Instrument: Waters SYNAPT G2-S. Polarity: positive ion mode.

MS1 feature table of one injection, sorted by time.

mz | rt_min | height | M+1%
504.191 | 8.86 | 1.4e3 | -
260.076 | 8.86 | 1.1e3 | -
342.140 | 8.86 | 1.1e3 | -
158.093 | 8.86 | 1.1e3 | -
115.087 | 8.86 | 1.1e3 | -
151.983 | 8.86 | 1.1e3 | -
289.092 | 8.86 | 1.0e3 | -
610.281 | 8.86 | 9.0e2 | 35
259.128 | 8.86 | 8.5e2 | -
327.119 | 8.86 | 5.8e2 | -
184.097 | 8.86 | 5.4e2 | -
611.183 | 8.86 | 5.2e2 | -
259.142 | 8.86 | 5.1e2 | -
227.091 | 8.86 | 4.9e2 | -
766.268 | 8.86 | 4.6e2 | -
254.077 | 8.87 | 1.9e3 | -
278.123 | 8.87 | 1.9e3 | 19
253.093 | 8.87 | 1.6e3 | -
156.077 | 8.87 | 6.9e2 | -
225.088 | 8.87 | 6.4e2 | -
347.156 | 8.87 | 6.4e2 | -
372.150 | 8.87 | 5.7e2 | -
110.071 | 8.87 | 5.6e2 | -
247.093 | 8.87 | 4.6e2 | -
515.143 | 8.90 | 1.9e3 | -
278.086 | 8.90 | 1.8e3 | -
114.066 | 8.90 | 1.5e3 | -
260.087 | 8.90 | 1.2e3 | -
568.149 | 8.90 | 1.2e3 | -
266.077 | 8.90 | 9.2e2 | -
228.072 | 8.92 | 1.8e3 | -
193.034 | 8.92 | 9.9e2 | -
575.975 | 8.94 | 1.9e3 | -
708.496 | 8.94 | 1.7e3 | 63
765.991 | 8.94 | 1.6e3 | 39
460.982 | 8.94 | 1.6e3 | -
690.969 | 8.94 | 1.4e3 | -
481.902 | 8.94 | 1.0e3 | -
712.951 | 8.94 | 9.8e2 | -
250.018 | 8.94 | 9.4e2 | -
536.004 | 8.94 | 8.3e2 | -
788.581 | 8.94 | 6.2e2 | -
826.981 | 8.94 | 5.9e2 | -
478.508 | 8.94 | 5.8e2 | -
710.470 | 8.94 | 5.1e2 | -
794.001 | 8.94 | 4.7e2 | -
823.489 | 8.95 | 1.8e3 | -
230.995 | 8.95 | 1.6e3 | -
650.997 | 8.95 | 1.5e3 | 45
593.502 | 8.95 | 1.4e3 | 40
824.480 | 8.95 | 8.7e2 | -
596.898 | 8.95 | 8.4e2 | -
366.908 | 8.95 | 8.0e2 | -
711.983 | 8.95 | 7.2e2 | -
652.975 | 8.95 | 7.1e2 | 39
345.988 | 8.95 | 6.1e2 | -
843.918 | 8.95 | 5.0e2 | -
756.977 | 8.95 | 5.0e2 | 64
699.482 | 8.95 | 4.8e2 | 53
465.925 | 8.95 | 4.7e2 | -
251.915 | 8.97 | 7.1e2 | -
190.048 | 8.97 | 6.8e2 | -
728.924 | 8.97 | 6.8e2 | -
845.580 | 8.97 | 6.1e2 | -
673.100 | 8.97 | 4.9e2 | -
788.088 | 8.99 | 5.3e2 | -
136.922 | 8.99 | 4.6e2 | -
787.588 | 9.00 | 2.2e3 | 40
845.083 | 9.00 | 1.9e3 | 73
637.194 | 9.00 | 1.8e3 | 34
254.077 | 9.00 | 1.6e3 | -
616.096 | 9.00 | 9.8e2 | -
845.588 | 9.00 | 9.1e2 | 149
730.591 | 9.00 | 7.4e2 | 64
789.089 | 9.00 | 4.6e2 | 85
752.189 | 9.02 | 2.5e3 | 31
672.594 | 9.02 | 2.5e3 | 42
673.094 | 9.02 | 8.0e2 | 130
557.601 | 9.02 | 6.5e2 | 34
735.161 | 9.02 | 5.8e2 | -
146.053 | 9.02 | 5.5e2 | -
412.112 | 9.02 | 4.8e2 | -
615.098 | 9.04 | 1.7e3 | 37
203.065 | 9.04 | 1.4e3 | -
354.139 | 9.04 | 1.3e3 | 19
504.191 | 9.04 | 1.1e3 | -
346.126 | 9.04 | 8.8e2 | -
420.163 | 9.04 | 8.8e2 | -
411.104 | 9.04 | 7.8e2 | -
694.688 | 9.04 | 6.9e2 | 64
809.686 | 9.04 | 6.8e2 | 56
725.245 | 9.04 | 6.6e2 | -
321.080 | 9.04 | 6.5e2 | -
175.120 | 9.04 | 5.0e2 | -
374.129 | 9.06 | 1.4e3 | -
289.092 | 9.06 | 9.5e2 | 21
348.069 | 9.06 | 8.8e2 | -
752.688 | 9.06 | 5.5e2 | 144
505.176 | 9.07 | 1.4e3 | 27
759.222 | 9.07 | 1.2e3 | -
641.089 | 9.07 | 8.8e2 | 26
396.151 | 9.07 | 6.1e2 | -
375.223 | 9.07 | 5.7e2 | -
247.129 | 9.07 | 5.7e2 | -
206.045 | 9.07 | 5.6e2 | -
127.039 | 9.09 | 1.8e3 | -
192.050 | 9.09 | 5.9e2 | -
823.996 | 9.11 | 4.5e2 | -
363.165 | 9.12 | 1.7e3 | 21
173.021 | 9.12 | 1.4e3 | -
677.189 | 9.12 | 9.3e2 | -
284.332 | 9.12 | 6.5e2 | -
296.152 | 9.12 | 5.3e2 | -
319.150 | 9.12 | 5.0e2 | -
545.137 | 9.12 | 4.8e2 | -
120.011 | 9.14 | 9.1e2 | -
273.144 | 9.14 | 6.7e2 | -
209.059 | 9.14 | 6.5e2 | -
262.138 | 9.14 | 6.5e2 | -
221.077 | 9.19 | 2.2e3 | -
259.128 | 9.19 | 1.4e3 | -
261.037 | 9.19 | 9.9e2 | -
277.140 | 9.19 | 7.8e2 | -
273.119 | 9.19 | 7.8e2 | -
175.071 | 9.19 | 7.4e2 | -
186.040 | 9.19 | 6.3e2 | -
130.050 | 9.20 | 2.6e3 | 7
106.050 | 9.20 | 9.7e2 | -
243.059 | 9.20 | 5.9e2 | -
156.066 | 9.20 | 5.4e2 | -
291.130 | 9.20 | 5.0e2 | -
158.129 | 9.24 | 2.1e3 | -
259.140 | 9.24 | 9.6e2 | -
284.086 | 9.24 | 5.8e2 | -
230.077 | 9.24 | 5.7e2 | -
333.165 | 9.24 | 4.7e2 | -
328.125 | 9.26 | 1.0e3 | -
545.112 | 9.26 | 8.2e2 | -
233.150 | 9.26 | 5.6e2 | -
364.062 | 9.27 | 2.0e3 | 13
260.087 | 9.27 | 1.3e3 | -
347.156 | 9.27 | 1.3e3 | -
686.197 | 9.27 | 1.1e3 | -
248.088 | 9.27 | 9.6e2 | -
408.052 | 9.27 | 6.1e2 | -
610.175 | 9.27 | 5.7e2 | -
114.066 | 9.27 | 5.6e2 | -
147.113 | 9.27 | 4.6e2 | -
116.071 | 9.29 | 2.0e3 | -
332.146 | 9.29 | 1.6e3 | -
279.155 | 9.29 | 1.6e3 | -
337.171 | 9.29 | 1.5e3 | 19
253.154 | 9.29 | 4.9e2 | -
255.134 | 9.31 | 2.5e3 | 14
126.055 | 9.31 | 1.5e3 | -
136.062 | 9.31 | 1.4e3 | -
295.093 | 9.31 | 1.2e3 | -
289.150 | 9.31 | 8.2e2 | -
158.093 | 9.31 | 7.8e2 | -
242.077 | 9.31 | 6.7e2 | -
358.135 | 9.31 | 6.7e2 | -
238.155 | 9.31 | 6.5e2 | -
365.105 | 9.31 | 6.4e2 | -
237.159 | 9.31 | 5.6e2 | -
426.063 | 9.31 | 5.4e2 | -
279.093 | 9.31 | 5.0e2 | -
287.135 | 9.32 | 2.4e3 | -
279.686 | 9.32 | 2.2e3 | 41
110.060 | 9.32 | 5.1e2 | -
144.102 | 9.32 | 4.6e2 | -
112.050 | 9.34 | 2.4e3 | -
180.102 | 9.34 | 1.5e3 | 17
275.160 | 9.34 | 1.1e3 | -
263.078 | 9.34 | 6.7e2 | -
324.059 | 9.34 | 4.9e2 | -
773.341 | 9.34 | 4.6e2 | -
684.201 | 9.36 | 2.1e3 | -
319.124 | 9.36 | 1.2e3 | -
262.103 | 9.36 | 1.2e3 | -
301.115 | 9.36 | 6.0e2 | -
357.080 | 9.36 | 5.6e2 | -
276.119 | 9.36 | 4.7e2 | -
759.221 | 9.39 | 2.0e3 | -
248.088 | 9.39 | 1.2e3 | -
231.061 | 9.39 | 6.2e2 | -
146.061 | 9.39 | 5.2e2 | -
198.076 | 9.39 | 5.1e2 | -
321.081 | 9.39 | 4.8e2 | -
254.102 | 9.41 | 2.6e3 | -
439.157 | 9.41 | 4.7e2 | -
489.116 | 9.44 | 1.2e3 | -
223.092 | 9.44 | 5.3e2 | -
287.966 | 9.44 | 4.8e2 | -
385.147 | 9.44 | 4.7e2 | -
268.165 | 9.46 | 1.6e3 | 21
547.197 | 9.46 | 5.5e2 | -
138.055 | 9.47 | 1.2e3 | -
540.168 | 9.47 | 1.1e3 | -
557.146 | 9.47 | 7.1e2 | -
165.055 | 9.47 | 5.7e2 | -
